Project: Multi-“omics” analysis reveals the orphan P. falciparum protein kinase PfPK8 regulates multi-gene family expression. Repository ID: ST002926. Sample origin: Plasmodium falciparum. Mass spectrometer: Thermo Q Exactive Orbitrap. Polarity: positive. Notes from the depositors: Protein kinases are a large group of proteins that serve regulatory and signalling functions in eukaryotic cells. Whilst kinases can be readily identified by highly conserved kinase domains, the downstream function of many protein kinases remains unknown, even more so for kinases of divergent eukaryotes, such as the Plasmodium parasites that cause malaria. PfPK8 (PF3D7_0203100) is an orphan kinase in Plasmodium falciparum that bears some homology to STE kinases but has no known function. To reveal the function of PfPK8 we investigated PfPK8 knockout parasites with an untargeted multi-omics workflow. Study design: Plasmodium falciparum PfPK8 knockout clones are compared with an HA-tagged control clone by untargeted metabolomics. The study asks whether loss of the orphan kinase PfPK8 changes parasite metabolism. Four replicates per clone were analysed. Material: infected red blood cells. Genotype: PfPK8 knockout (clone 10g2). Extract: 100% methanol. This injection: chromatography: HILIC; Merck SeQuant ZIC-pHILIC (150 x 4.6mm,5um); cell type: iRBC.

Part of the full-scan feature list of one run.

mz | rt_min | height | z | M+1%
1059.840 | 28.86 | 1.8e5 | - | -
814.687 | 28.88 | 4.9e5 | - | -
259.165 | 28.89 | 3.5e5 | - | -
752.558 | 28.89 | 1.6e5 | - | -
740.520 | 28.91 | 3.0e5 | 1 | 38
1058.835 | 28.91 | 2.6e5 | - | -
245.201 | 28.91 | 1.9e5 | - | -
327.228 | 28.91 | 1.3e5 | - | -
768.551 | 28.92 | 6.7e5 | - | -
716.520 | 28.92 | 1.6e5 | 1 | 34
762.600 | 28.94 | 1.1e6 | - | -
165.066 | 28.94 | 5.3e5 | - | -
130.966 | 28.94 | 4.8e5 | - | -
650.644 | 28.94 | 2.8e5 | - | -
640.587 | 28.94 | 2.8e5 | - | -
229.144 | 28.94 | 2.7e5 | - | -
132.965 | 28.94 | 2.4e5 | - | -
612.555 | 28.94 | 2.1e5 | 1 | 42
1031.808 | 28.94 | 2.0e5 | - | -
150.091 | 28.94 | 2.0e5 | - | -
843.728 | 28.94 | 1.7e5 | - | -
130.086 | 28.94 | 1.5e5 | - | -
749.579 | 28.94 | 1.4e5 | - | -
766.536 | 28.94 | 1.3e5 | - | -
133.072 | 28.95 | 3.9e5 | - | -
1033.823 | 28.95 | 2.2e5 | - | -
121.072 | 28.95 | 1.8e5 | - | -
136.076 | 28.95 | 1.8e5 | - | -
152.071 | 28.95 | 1.7e5 | - | -
102.091 | 28.95 | 1.3e5 | - | -
146.100 | 28.95 | 1.3e5 | - | -
257.150 | 28.97 | 1.5e5 | - | -
218.154 | 28.99 | 4.1e5 | 1 | 17
801.684 | 29.00 | 1.5e5 | - | -
638.572 | 29.00 | 1.4e5 | - | -
213.127 | 29.00 | 1.3e5 | - | -
340.215 | 29.05 | 3.7e5 | - | -
175.123 | 29.05 | 1.3e5 | - | -
231.124 | 29.07 | 1.1e6 | - | -
122.060 | 29.10 | 4.4e5 | - | -
232.128 | 29.12 | 1.7e5 | - | -
166.050 | 29.20 | 1.8e5 | - | -
215.129 | 29.22 | 1.4e6 | 1 | 13
146.081 | 29.22 | 1.7e5 | - | -
133.086 | 29.22 | 1.5e5 | - | -
340.204 | 29.23 | 2.0e5 | - | -
258.134 | 29.23 | 1.6e5 | - | -
340.225 | 29.25 | 2.0e5 | - | -
235.119 | 29.26 | 2.7e5 | - | -
1060.847 | 29.26 | 1.3e5 | - | -
340.216 | 29.38 | 3.0e5 | - | -
213.099 | 29.51 | 2.6e5 | - | -
225.196 | 29.53 | 2.1e5 | - | -
227.677 | 29.55 | 1.9e5 | - | -
642.602 | 29.55 | 1.8e5 | - | -
212.112 | 29.55 | 1.3e5 | - | -
453.318 | 29.66 | 1.3e5 | - | -
340.315 | 29.86 | 1.4e5 | - | -
153.028 | 30.26 | 1.4e5 | - | -
340.314 | 31.22 | 1.7e5 | 2 | 47
340.315 | 31.41 | 1.6e5 | - | -
340.203 | 31.55 | 1.5e5 | - | -
340.304 | 31.63 | 2.3e5 | - | -
100.112 | 31.81 | 1.4e5 | - | -
